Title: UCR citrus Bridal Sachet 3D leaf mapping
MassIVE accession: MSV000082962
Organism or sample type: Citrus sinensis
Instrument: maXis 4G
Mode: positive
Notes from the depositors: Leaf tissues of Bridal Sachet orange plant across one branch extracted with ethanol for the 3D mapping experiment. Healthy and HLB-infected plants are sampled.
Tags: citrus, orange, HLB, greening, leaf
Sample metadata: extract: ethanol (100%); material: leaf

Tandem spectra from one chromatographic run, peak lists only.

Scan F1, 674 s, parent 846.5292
[89.0573,4]
[124.1115,3]
[127.0204,3]
[133.0840,6]
[155.9890,4]
[199.0918,3]
[202.0826,4]
[233.2020,3]
[262.1048,3]
[287.1492,4]
[419.2422,7]
[595.3296,4]
[743.3658,3]
[804.8394,3]
[808.0095,7]
[842.5653,12]
[843.5691,3]
[846.5239,100]

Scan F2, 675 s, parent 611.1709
[223.0646,24]
[224.0658,12]
[225.0431,26]
[268.9804,8]
[285.0108,44]
[286.0104,15]
[299.0614,46]
[300.0624,9]
[355.0709,74]
[356.0710,18]
[357.0714,16]
[359.0325,15]
[371.1046,100]
[372.1035,22]
[373.0977,18]
[429.0912,13]
[445.1241,23]
[609.4328,8]

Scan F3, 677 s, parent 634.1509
[172.0753,4]
[223.0615,6]
[225.0446,6]
[225.0680,4]
[227.0626,4]
[268.9753,4]
[283.0348,3]
[286.0049,5]
[301.0581,6]
[357.0788,7]
[358.0677,7]
[359.0634,5]
[371.1017,6]
[372.1001,7]
[373.0996,14]
[374.1004,10]
[448.1372,5]
[634.1504,100]

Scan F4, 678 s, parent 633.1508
[133.0840,8]
[188.1019,10]
[210.1199,11]
[224.0568,10]
[225.0401,10]
[225.0641,17]
[235.0304,9]
[299.0893,10]
[356.0855,19]
[357.0713,13]
[361.0327,12]
[371.0962,14]
[373.1048,15]
[374.0964,11]
[447.1163,14]
[448.1114,8]
[630.3975,10]
[633.1461,100]

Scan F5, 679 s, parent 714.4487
[171.0596,3]
[172.0661,1]
[199.0925,2]
[232.0880,2]
[257.1406,2]
[287.1495,3]
[375.1976,2]
[463.2519,3]
[479.2433,3]
[641.3401,2]
[694.4714,2]
[710.4979,3]
[711.4949,5]
[712.3649,1]
[714.4482,100]

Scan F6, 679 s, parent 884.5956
[89.0527,6]
[133.0805,9]
[149.1007,6]
[175.0910,7]
[178.1149,6]
[209.1160,8]
[233.1898,13]
[235.1338,5]
[239.0899,6]
[277.2230,5]
[278.2175,7]
[587.5578,12]
[588.5617,6]
[611.3573,5]
[713.4445,11]
[714.4651,7]
[867.5655,12]
[884.5911,100]

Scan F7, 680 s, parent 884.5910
[133.0851,12]
[149.1114,4]
[165.0962,4]
[177.1135,6]
[233.1901,21]
[234.1928,4]
[235.1373,8]
[277.2168,14]
[315.1829,4]
[397.2646,3]
[482.7417,3]
[587.5544,4]
[785.3948,3]
[832.4546,4]
[867.5746,10]
[868.5825,4]
[869.5912,4]
[884.5911,100]

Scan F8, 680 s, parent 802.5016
[177.1164,2]
[199.0903,3]
[214.1196,3]
[243.1216,2]
[271.1576,2]
[272.1585,3]
[359.2120,2]
[403.2378,2]
[463.2492,4]
[551.3247,2]
[562.2722,2]
[730.4146,2]
[744.5733,2]
[781.5217,3]
[798.5472,8]
[798.9278,2]
[799.5479,5]
[802.4998,100]

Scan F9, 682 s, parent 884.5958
[89.0565,13]
[107.0839,5]
[121.0628,3]
[122.0676,5]
[133.0836,8]
[147.0804,6]
[165.0941,8]
[233.1937,13]
[234.1863,6]
[259.2078,3]
[277.2156,18]
[298.9700,4]
[547.4980,3]
[587.5468,4]
[713.4502,4]
[714.4271,4]
[867.5781,9]
[884.5935,100]

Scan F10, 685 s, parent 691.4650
[89.0556,81]
[118.0655,15]
[133.0851,33]
[165.0977,16]
[177.1138,24]
[193.1241,18]
[221.1395,25]
[233.1906,79]
[235.1365,16]
[277.2230,21]
[303.2314,23]
[309.1917,22]
[500.2113,17]
[502.1875,15]
[512.3370,15]
[625.3943,19]
[688.0978,16]
[691.4706,100]

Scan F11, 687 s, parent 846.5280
[89.0571,4]
[133.0844,5]
[135.0807,4]
[199.0976,4]
[233.1998,2]
[234.1772,3]
[245.9472,6]
[287.1572,3]
[301.1629,3]
[391.1966,4]
[482.4456,3]
[595.3340,3]
[713.4689,3]
[773.4347,5]
[807.9976,7]
[842.5725,6]
[843.5811,4]
[846.5254,100]

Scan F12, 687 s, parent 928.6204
[89.0546,25]
[133.0777,12]
[147.0813,11]
[210.1188,8]
[233.1929,10]
[277.2162,15]
[361.2381,60]
[362.2467,28]
[587.5640,26]
[588.5593,20]
[669.4106,9]
[737.2467,8]
[757.4792,15]
[758.3846,9]
[758.4585,13]
[911.6158,13]
[924.0009,12]
[928.6219,100]

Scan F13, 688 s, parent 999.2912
[225.0418,25]
[285.0110,25]
[297.0820,15]
[299.0615,58]
[300.0635,25]
[301.0643,18]
[355.0702,58]
[356.0730,27]
[359.0277,40]
[360.0269,20]
[371.1032,100]
[372.1078,23]
[373.1021,22]
[429.0848,23]
[445.1194,44]
[446.1222,25]
[447.1226,18]
[519.1376,16]

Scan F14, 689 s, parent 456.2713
[133.0522,9]
[133.0813,8]
[172.0659,7]
[175.0940,8]
[177.1300,11]
[209.1277,8]
[235.1432,7]
[249.9030,8]
[259.1169,8]
[285.0115,10]
[326.2116,7]
[375.2007,9]
[389.7179,7]
[393.2107,7]
[413.2663,19]
[454.0826,7]
[454.3016,7]
[456.2678,100]

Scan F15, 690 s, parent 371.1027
[91.0546,16]
[167.0528,9]
[226.0470,7]
[267.0019,19]
[268.9782,21]
[269.9818,7]
[281.0515,15]
[283.0288,8]
[284.0328,6]
[285.0107,62]
[286.0130,28]
[287.0059,7]
[299.0664,33]
[303.0251,7]
[355.0710,100]
[356.0713,52]
[357.0710,16]
[371.1005,8]

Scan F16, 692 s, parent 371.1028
[91.0538,5]
[225.0421,6]
[266.9958,8]
[268.0035,8]
[268.9767,26]
[269.9828,9]
[281.0515,14]
[283.0363,9]
[285.0093,50]
[286.0079,13]
[287.0088,11]
[299.0607,17]
[300.0560,9]
[303.0154,6]
[355.0695,100]
[356.0723,27]
[357.0719,14]
[371.1009,16]

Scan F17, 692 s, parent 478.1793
[223.0663,86]
[225.0455,97]
[227.0188,24]
[239.0958,59]
[240.0953,32]
[266.9984,19]
[281.0476,27]
[285.0077,31]
[297.0826,99]
[298.0857,24]
[299.0625,96]
[300.0591,72]
[355.0733,57]
[371.1020,100]
[372.1024,25]
[373.1079,25]
[459.2829,43]
[467.2923,25]

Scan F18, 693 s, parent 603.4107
[87.0397,13]
[89.0547,31]
[90.0586,14]
[113.1283,13]
[117.0970,22]
[133.0846,52]
[209.1188,21]
[232.1318,14]
[233.1935,53]
[235.1313,28]
[243.1527,12]
[277.2189,46]
[321.2391,28]
[353.2114,14]
[361.2395,16]
[403.2509,13]
[491.2858,22]
[603.4150,100]

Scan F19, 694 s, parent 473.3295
[89.0544,78]
[121.0616,39]
[133.0818,49]
[165.0897,39]
[177.1125,41]
[221.1392,41]
[233.1961,29]
[249.0683,38]
[277.2197,79]
[305.1344,26]
[359.2042,46]
[360.2131,36]
[361.1956,76]
[411.7245,31]
[417.2589,100]
[459.2895,27]
[467.3067,27]
[471.3296,38]

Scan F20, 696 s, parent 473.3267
[89.0559,100]
[121.0642,26]
[133.0842,61]
[147.0809,30]
[165.0905,68]
[177.1147,35]
[233.1887,42]
[278.2153,31]
[315.1783,34]
[359.2024,36]
[360.2088,27]
[361.1988,23]
[362.1988,29]
[408.7544,23]
[409.2457,36]
[417.2459,31]
[464.8297,33]
[471.3393,57]

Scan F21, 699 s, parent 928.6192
[89.0553,18]
[117.0888,15]
[133.0839,27]
[184.9033,14]
[185.0837,10]
[233.1892,16]
[245.9564,11]
[277.2181,15]
[278.2175,10]
[361.2303,24]
[435.2195,13]
[587.5462,17]
[588.5446,15]
[610.6134,11]
[625.3962,10]
[757.4628,45]
[758.4796,13]
[928.6224,100]

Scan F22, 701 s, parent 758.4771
[117.0966,2]
[155.0685,2]
[215.0870,2]
[232.0912,2]
[243.1190,2]
[259.1135,2]
[262.1050,1]
[271.1429,2]
[291.1935,1]
[331.1777,2]
[347.1610,1]
[419.2323,2]
[507.2799,2]
[685.3694,3]
[738.5070,2]
[754.5162,6]
[755.5403,4]
[758.4747,100]

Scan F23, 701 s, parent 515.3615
[89.0557,23]
[121.0610,33]
[133.0832,51]
[135.1151,21]
[147.0921,19]
[177.1129,28]
[196.1198,17]
[209.1220,21]
[210.1217,17]
[221.1387,34]
[233.1901,21]
[277.2170,21]
[321.2395,21]
[373.1925,21]
[403.2319,54]
[508.8398,39]
[513.4097,20]
[515.3626,100]

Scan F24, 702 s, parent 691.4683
[89.0567,39]
[91.0676,13]
[117.0904,14]
[133.0861,25]
[142.9364,15]
[175.0938,14]
[177.1083,28]
[204.1472,14]
[233.2011,33]
[277.2169,48]
[278.2226,20]
[283.1764,14]
[353.2247,17]
[525.2523,14]
[616.2856,19]
[626.4096,31]
[688.3943,23]
[691.4694,100]

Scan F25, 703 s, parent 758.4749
[89.0544,1]
[117.0882,1]
[171.0616,2]
[215.1483,2]
[243.1202,3]
[419.2267,3]
[507.2752,1]
[524.2803,2]
[754.5309,5]
[755.5259,4]
[758.4744,100]

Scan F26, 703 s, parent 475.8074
[89.0558,57]
[121.0614,87]
[133.0843,100]
[146.0929,25]
[165.0890,40]
[177.1171,47]
[188.1087,28]
[221.1473,35]
[315.1799,29]
[321.2453,30]
[361.2349,26]
[407.2000,34]
[408.7483,45]
[409.2549,43]
[411.2311,50]
[459.2898,67]
[465.3114,25]
[467.2940,69]

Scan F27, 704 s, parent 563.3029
[282.2778,7]
[299.3063,3]
[310.3104,6]
[311.3104,2]
[405.2084,6]
[419.2256,5]
[433.2094,4]
[433.2340,5]
[434.2511,4]
[435.2541,8]
[447.2202,13]
[448.2236,4]
[461.2314,3]
[462.2389,2]
[507.2807,2]
[535.2955,6]
[536.3146,3]
[563.3035,100]

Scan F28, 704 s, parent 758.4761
[171.0578,3]
[233.1762,2]
[243.1206,4]
[246.1093,3]
[259.1165,2]
[271.1505,2]
[287.1444,2]
[331.1655,2]
[389.2514,2]
[435.2216,3]
[479.2518,4]
[523.2727,4]
[685.3778,3]
[686.4095,2]
[754.5136,4]
[755.5172,4]
[756.5215,3]
[758.4752,100]

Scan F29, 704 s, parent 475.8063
[89.0570,38]
[93.0712,27]
[113.1498,30]
[144.0724,60]
[155.0958,29]
[166.0887,43]
[177.1146,83]
[178.1177,53]
[191.1098,38]
[199.1248,32]
[233.1901,100]
[303.1499,28]
[411.2257,50]
[411.7319,29]
[459.2928,60]
[460.2640,29]
[467.2901,73]
[467.7951,53]

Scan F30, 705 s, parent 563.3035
[282.2813,9]
[309.3268,3]
[310.3138,9]
[405.2066,4]
[419.2251,6]
[420.2259,4]
[433.2056,4]
[434.2438,4]
[435.2593,6]
[436.2577,2]
[447.2183,10]
[448.2283,2]
[461.2411,3]
[507.2771,2]
[534.2593,2]
[535.2839,5]
[536.3214,3]
[563.3024,100]

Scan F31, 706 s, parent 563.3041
[133.0843,4]
[281.2925,4]
[282.2812,15]
[283.2845,4]
[299.3054,9]
[310.3112,27]
[311.3161,5]
[327.3439,5]
[405.2094,7]
[419.2260,9]
[433.2075,4]
[435.2563,6]
[447.2221,6]
[461.2367,7]
[535.3069,9]
[536.3112,4]
[560.3927,7]
[563.3032,100]

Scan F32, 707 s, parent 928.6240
[131.0887,10]
[135.0785,9]
[144.0620,10]
[149.0975,8]
[167.0987,9]
[233.1889,18]
[234.1918,9]
[265.1658,10]
[277.2201,13]
[361.2399,10]
[459.1642,9]
[587.5483,14]
[588.5518,16]
[757.4796,22]
[757.4945,25]
[758.4682,29]
[924.0130,13]
[928.6184,100]

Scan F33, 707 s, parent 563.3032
[89.0568,10]
[133.0850,8]
[281.2933,7]
[282.2797,59]
[283.2849,9]
[299.3124,14]
[309.3265,12]
[310.3090,44]
[311.3234,7]
[327.3354,12]
[433.1904,5]
[434.2243,5]
[447.2174,15]
[447.2568,6]
[448.2234,6]
[560.3850,23]
[561.3856,12]
[563.3044,100]

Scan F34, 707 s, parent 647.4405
[89.0534,65]
[119.0436,16]
[133.0847,42]
[175.1003,17]
[177.1145,39]
[224.1122,17]
[233.1871,54]
[277.2201,32]
[303.2275,19]
[304.2393,16]
[309.2016,18]
[341.1896,20]
[369.8047,17]
[419.1961,20]
[495.2925,28]
[581.3612,41]
[632.3388,16]
[647.4413,100]

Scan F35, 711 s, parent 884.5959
[133.0824,15]
[149.1070,3]
[177.1111,4]
[233.1898,12]
[259.2023,5]
[261.1512,5]
[277.2159,22]
[311.2948,5]
[347.2648,3]
[376.1994,3]
[463.2494,5]
[669.4388,3]
[713.4471,17]
[714.4481,5]
[867.5706,16]
[868.5596,10]
[881.6966,3]
[884.5942,100]

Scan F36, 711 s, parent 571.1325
[89.0554,12]
[121.0601,3]
[133.0842,5]
[147.0778,5]
[150.0680,5]
[233.1880,11]
[277.2148,4]
[299.0597,9]
[300.0634,9]
[301.0638,9]
[346.9728,5]
[361.0310,4]
[505.1043,11]
[543.0918,5]
[545.1002,5]
[559.3851,15]
[569.3151,15]
[571.1327,100]

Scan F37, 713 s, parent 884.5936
[87.0403,5]
[89.0570,15]
[121.0624,8]
[131.0688,9]
[133.0854,12]
[165.0876,4]
[175.0989,5]
[177.1229,4]
[214.9875,4]
[233.1887,11]
[277.2230,6]
[321.2411,4]
[625.3834,4]
[713.4440,15]
[867.5687,12]
[868.5637,6]
[882.6320,21]
[884.5950,100]

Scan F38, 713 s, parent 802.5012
[155.0669,3]
[199.0939,3]
[227.1273,3]
[234.1918,2]
[243.1216,2]
[246.1045,2]
[287.1462,3]
[375.2037,2]
[479.2392,2]
[480.2560,2]
[551.3098,2]
[567.2886,4]
[669.4200,4]
[781.5222,3]
[798.5458,8]
[799.5449,2]
[800.6210,3]
[802.5024,100]

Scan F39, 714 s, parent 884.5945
[87.0400,5]
[89.0567,13]
[121.0630,20]
[131.0711,5]
[133.0842,8]
[165.0924,4]
[207.0993,3]
[209.1127,4]
[225.1195,3]
[233.1937,14]
[277.2169,14]
[463.2748,3]
[713.4448,12]
[715.4363,3]
[867.5504,6]
[882.6296,19]
[882.6943,4]
[884.6003,100]

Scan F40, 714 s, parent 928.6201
[89.0543,13]
[133.0827,9]
[177.1079,9]
[209.1120,7]
[233.1872,18]
[277.2232,17]
[383.0081,9]
[441.3387,6]
[591.2553,7]
[625.4087,10]
[757.4750,26]
[758.4803,16]
[759.4785,7]
[800.7664,7]
[912.6105,15]
[924.0270,17]
[926.6512,19]
[928.6161,100]

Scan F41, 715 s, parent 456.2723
[89.0531,11]
[133.0863,6]
[147.0743,5]
[165.0915,6]
[177.1094,7]
[220.1417,5]
[233.1885,8]
[276.1556,8]
[277.2214,6]
[282.1654,6]
[304.1994,6]
[389.2149,11]
[445.2973,6]
[445.7907,13]
[451.2268,14]
[453.3758,6]
[454.2949,6]
[456.2744,100]

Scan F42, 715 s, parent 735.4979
[89.0546,64]
[90.9716,28]
[131.0720,25]
[133.0866,28]
[177.1176,58]
[233.1846,56]
[374.2533,25]
[623.3702,22]
[626.4390,25]
[669.4172,49]
[670.4329,40]
[671.4274,29]
[713.7049,26]
[731.4304,59]
[732.3757,31]
[732.4094,34]
[733.4477,32]
[735.4925,100]

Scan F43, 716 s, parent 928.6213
[89.0552,26]
[133.0851,15]
[173.1201,7]
[233.1883,10]
[277.2121,17]
[283.1889,7]
[299.7300,7]
[361.2355,8]
[453.9386,7]
[633.3409,7]
[757.4811,30]
[758.4808,15]
[759.4769,7]
[792.0297,7]
[912.6083,13]
[924.0037,13]
[926.6668,12]
[928.6215,100]

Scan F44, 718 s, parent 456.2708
[113.1303,14]
[121.0616,10]
[137.1320,8]
[147.0772,17]
[226.1187,9]
[232.1466,10]
[254.1584,10]
[277.2141,14]
[315.1981,10]
[316.1834,8]
[322.2718,10]
[329.1555,7]
[363.1846,9]
[389.7250,8]
[393.2025,9]
[445.3011,13]
[451.2275,18]
[456.2710,100]

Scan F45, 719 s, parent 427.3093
[89.0554,21]
[121.0541,20]
[133.0835,18]
[144.0694,10]
[147.0789,7]
[149.0914,12]
[165.0884,12]
[167.0466,8]
[177.1131,8]
[184.8940,8]
[187.0560,10]
[233.1429,8]
[233.1917,30]
[244.8646,10]
[315.1844,100]
[316.1560,7]
[361.8236,10]
[427.3051,10]

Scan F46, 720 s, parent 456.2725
[89.0589,9]
[102.0633,8]
[121.0628,11]
[133.0810,12]
[165.1009,7]
[166.0909,15]
[171.0061,9]
[188.1015,8]
[225.1333,11]
[232.1283,14]
[233.1905,12]
[259.9306,8]
[277.2112,15]
[305.1975,9]
[389.2223,16]
[408.2347,9]
[445.7607,11]
[456.2719,100]

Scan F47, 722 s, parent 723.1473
[121.0635,11]
[137.1022,9]
[162.9986,14]
[173.1070,7]
[197.0861,7]
[227.0237,6]
[241.1984,8]
[273.6988,9]
[296.8951,8]
[308.7397,8]
[370.0409,6]
[384.2864,9]
[393.2130,7]
[536.9423,6]
[720.4279,8]
[720.5247,7]
[721.5865,13]
[723.1514,100]

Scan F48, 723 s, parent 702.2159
[223.0638,53]
[225.0418,39]
[285.0111,41]
[286.0115,13]
[297.0856,31]
[299.0646,60]
[300.0625,12]
[355.0723,60]
[356.0730,20]
[357.0703,12]
[359.0289,24]
[371.1046,100]
[372.1035,44]
[373.1000,24]
[429.0920,31]
[430.0908,14]
[445.1220,54]
[446.1220,20]

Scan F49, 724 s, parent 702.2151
[149.0446,15]
[223.0662,25]
[224.0665,20]
[225.0417,40]
[285.0094,35]
[297.0843,20]
[299.0628,60]
[300.0598,29]
[355.0707,71]
[356.0728,20]
[359.0306,34]
[360.0321,16]
[371.1063,100]
[372.1053,41]
[373.1039,20]
[429.0881,22]
[430.0933,18]
[445.1214,79]

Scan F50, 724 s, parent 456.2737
[87.0398,9]
[89.0411,5]
[89.0577,4]
[102.0670,8]
[121.0621,8]
[166.0912,5]
[188.1032,9]
[210.1129,7]
[304.1994,5]
[326.7157,7]
[348.2169,7]
[389.2125,9]
[389.7393,7]
[392.8302,4]
[419.2232,4]
[435.2259,5]
[445.7946,4]
[456.2722,100]

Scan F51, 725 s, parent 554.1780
[155.0697,12]
[191.1030,12]
[215.0783,12]
[215.1499,20]
[235.0241,23]
[265.1693,13]
[295.1583,12]
[312.9707,12]
[355.0508,11]
[384.2393,15]
[396.1997,11]
[471.9872,13]
[550.6212,15]
[551.3204,100]
[551.6423,18]
[552.2790,15]
[552.3320,35]
[554.1777,95]

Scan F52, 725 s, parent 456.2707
[89.0541,11]
[144.0767,12]
[155.0484,10]
[171.0181,6]
[199.0900,6]
[210.9897,8]
[233.1890,7]
[282.1679,7]
[283.1756,8]
[389.2127,14]
[389.7176,11]
[407.2010,9]
[422.2052,7]
[445.2842,12]
[451.2346,7]
[454.2232,7]
[454.2949,7]
[456.2698,100]

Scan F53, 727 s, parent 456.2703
[89.0518,10]
[121.0598,5]
[127.0310,5]
[133.0813,4]
[144.0773,12]
[165.0950,5]
[177.1134,5]
[203.1145,4]
[233.1926,5]
[234.1965,4]
[277.2251,14]
[296.8223,5]
[315.1882,7]
[315.2296,5]
[389.2171,17]
[407.2103,8]
[414.1813,4]
[456.2708,100]

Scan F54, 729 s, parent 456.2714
[113.1338,8]
[131.0839,5]
[134.9651,5]
[135.1139,6]
[177.1049,7]
[184.8695,7]
[187.0848,6]
[199.1119,6]
[210.1182,6]
[226.1185,6]
[234.1889,6]
[272.1471,6]
[291.0688,5]
[297.9386,5]
[307.1179,5]
[451.2603,7]
[454.2293,7]
[456.2695,100]

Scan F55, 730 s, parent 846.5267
[155.0605,4]
[157.0565,2]
[195.9738,2]
[243.1202,4]
[259.1122,3]
[272.1656,2]
[277.2126,2]
[461.7548,2]
[567.2953,3]
[596.3475,3]
[713.4533,5]
[773.4404,3]
[807.9976,7]
[842.5685,8]
[843.4570,3]
[843.5889,6]
[844.5920,3]
[846.5265,100]

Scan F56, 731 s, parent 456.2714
[87.0411,12]
[121.0613,14]
[133.0859,11]
[146.0928,6]
[155.1006,7]
[226.1175,7]
[251.1332,9]
[270.1472,7]
[277.2105,10]
[283.1897,6]
[389.2173,17]
[407.2036,7]
[415.2857,6]
[427.3291,7]
[445.2830,12]
[451.2447,7]
[453.2361,7]
[456.2709,100]

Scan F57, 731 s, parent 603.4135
[89.0569,85]
[121.0634,57]
[133.0832,65]
[165.0902,16]
[177.1096,41]
[197.0106,41]
[210.1158,20]
[221.1336,22]
[233.1862,51]
[265.1636,23]
[277.2173,40]
[321.2407,18]
[491.2965,57]
[492.2852,19]
[537.3485,21]
[600.3459,31]
[601.4625,18]
[603.4151,100]

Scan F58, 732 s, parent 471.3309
[89.0573,33]
[121.0617,35]
[133.0840,17]
[155.0958,14]
[163.1004,12]
[167.1062,15]
[177.1152,13]
[178.1096,18]
[184.8901,13]
[209.1191,19]
[210.1337,11]
[233.1936,34]
[277.2160,44]
[345.7434,12]
[359.2087,100]
[461.2571,13]
[465.3033,13]
[471.3362,57]

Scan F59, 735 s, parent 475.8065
[89.0577,77]
[113.1305,46]
[121.0623,56]
[133.0844,88]
[188.1049,30]
[210.1197,54]
[221.1402,32]
[233.1901,52]
[254.1507,46]
[326.2125,36]
[411.2228,54]
[412.7219,39]
[459.2888,50]
[460.2873,33]
[464.8161,73]
[467.2949,81]
[467.7964,100]
[475.8043,47]

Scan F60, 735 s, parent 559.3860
[89.0548,35]
[121.0617,11]
[133.0818,31]
[147.0784,11]
[149.0920,22]
[165.0901,20]
[209.1192,19]
[233.1936,18]
[277.2160,31]
[278.2171,10]
[303.2365,14]
[321.2362,19]
[347.2584,12]
[359.2039,11]
[403.2296,14]
[448.2717,14]
[552.8690,16]
[559.3891,100]

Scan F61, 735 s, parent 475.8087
[89.0556,43]
[113.1283,69]
[121.0621,42]
[133.0850,100]
[166.0917,43]
[175.0982,63]
[177.1114,71]
[210.1167,39]
[276.1624,41]
[277.2186,73]
[298.1685,40]
[348.2232,63]
[407.1986,37]
[411.2252,77]
[459.2674,41]
[464.8135,67]
[467.2914,79]
[475.8059,69]

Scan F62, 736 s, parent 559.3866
[89.0547,32]
[121.0623,29]
[133.0843,40]
[148.0849,14]
[162.9960,14]
[175.0991,14]
[177.1107,52]
[191.1080,19]
[221.1386,37]
[233.1900,80]
[277.2155,39]
[295.6943,12]
[447.2597,32]
[497.3108,13]
[515.3657,15]
[549.3253,12]
[557.8472,12]
[559.3884,100]

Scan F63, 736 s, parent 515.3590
[89.0512,20]
[118.0772,17]
[121.0640,23]
[133.0832,83]
[143.0744,19]
[165.0898,35]
[177.1130,100]
[209.1155,17]
[221.1402,22]
[233.1696,18]
[277.2165,41]
[278.2202,26]
[321.2495,32]
[403.2372,67]
[452.7760,23]
[508.8304,21]
[512.1219,17]
[515.3636,71]

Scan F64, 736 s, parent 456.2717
[144.0761,7]
[149.1025,5]
[160.0941,7]
[177.1062,4]
[215.0873,5]
[232.1238,6]
[253.1469,5]
[271.1497,8]
[303.1495,4]
[306.1634,4]
[320.8153,4]
[326.7118,4]
[445.2835,7]
[450.2880,5]
[452.2389,4]
[453.2321,6]
[453.7795,6]
[456.2737,100]

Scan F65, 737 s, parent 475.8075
[89.0570,25]
[121.0611,19]
[124.0784,28]
[133.0839,77]
[147.0802,21]
[166.0880,44]
[233.1901,64]
[234.1820,19]
[265.1648,30]
[277.2222,36]
[282.1851,28]
[363.1821,23]
[411.2285,33]
[411.7336,100]
[459.2805,49]
[460.2845,32]
[467.2960,57]
[475.8102,37]

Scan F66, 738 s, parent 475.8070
[89.0538,20]
[121.0617,45]
[133.0846,100]
[147.0829,23]
[177.1131,31]
[188.1027,31]
[209.0920,22]
[221.1383,22]
[227.1052,22]
[298.1710,28]
[408.7511,42]
[411.2287,55]
[411.7353,42]
[459.2757,58]
[465.8200,32]
[467.2980,72]
[467.8001,35]
[473.3281,33]

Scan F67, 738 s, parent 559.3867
[81.0668,10]
[89.0514,27]
[133.0834,23]
[177.1125,48]
[191.1090,10]
[209.1179,16]
[233.1906,21]
[234.1935,13]
[239.1511,13]
[265.1635,17]
[277.2148,58]
[359.2437,12]
[387.7817,11]
[447.2583,23]
[478.7875,11]
[553.3729,12]
[556.3342,14]
[559.3890,100]

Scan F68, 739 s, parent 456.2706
[87.0426,5]
[147.0792,6]
[158.9590,5]
[166.0918,7]
[188.1017,6]
[209.1154,5]
[221.1401,8]
[232.1320,6]
[233.1995,7]
[245.1207,7]
[254.1545,5]
[282.1848,5]
[306.1306,5]
[389.2212,11]
[389.7043,5]
[390.2124,5]
[409.9829,5]
[456.2734,100]

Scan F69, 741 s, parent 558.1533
[89.0571,11]
[133.0861,8]
[177.1075,7]
[224.0633,9]
[225.0638,11]
[227.0421,9]
[233.1893,13]
[277.2174,11]
[301.0723,8]
[302.0651,6]
[321.2437,9]
[358.0724,7]
[359.0710,6]
[373.0932,8]
[374.0923,8]
[447.2606,12]
[555.3188,10]
[558.1554,100]

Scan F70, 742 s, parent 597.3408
[207.0346,6]
[209.0099,6]
[223.0641,20]
[225.0412,44]
[226.0433,13]
[267.0002,10]
[281.0498,10]
[283.0295,12]
[285.0096,10]
[297.0836,34]
[299.0632,100]
[300.0660,26]
[301.0636,9]
[355.0728,33]
[356.0671,7]
[373.0860,8]
[595.3487,18]
[597.3407,73]

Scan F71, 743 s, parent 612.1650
[223.0644,57]
[224.0613,15]
[225.0436,48]
[226.0447,12]
[227.0242,7]
[281.0518,10]
[285.0113,16]
[297.0848,60]
[298.0850,17]
[299.0643,100]
[300.0628,24]
[301.0614,16]
[355.0713,75]
[356.0704,20]
[357.0711,14]
[371.0999,12]
[373.0866,14]
[609.3574,6]

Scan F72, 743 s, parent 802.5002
[183.0949,2]
[199.0942,2]
[233.1943,2]
[243.1250,2]
[331.1777,2]
[347.1613,2]
[375.1978,2]
[479.2457,3]
[523.2867,2]
[551.3004,3]
[669.4264,2]
[670.4347,2]
[729.3983,2]
[798.5555,11]
[799.5692,4]
[800.5371,2]
[800.5977,2]
[802.5002,100]

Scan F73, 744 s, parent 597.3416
[223.0649,26]
[224.0631,7]
[225.0425,37]
[226.0405,12]
[266.9991,6]
[281.0540,8]
[284.0351,6]
[285.0101,13]
[297.0887,15]
[298.0842,12]
[299.0615,80]
[300.0680,19]
[301.0620,22]
[355.0728,42]
[356.0714,22]
[357.0700,7]
[595.3476,24]
[597.3434,100]

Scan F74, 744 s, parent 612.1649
[223.0636,50]
[224.0625,12]
[225.0436,80]
[227.0292,12]
[267.0011,19]
[281.0482,12]
[285.0112,18]
[297.0831,62]
[298.0823,25]
[299.0632,100]
[300.0627,28]
[301.0649,19]
[355.0697,65]
[356.0744,21]
[357.0658,10]
[371.1009,17]
[373.0823,17]
[609.3679,18]
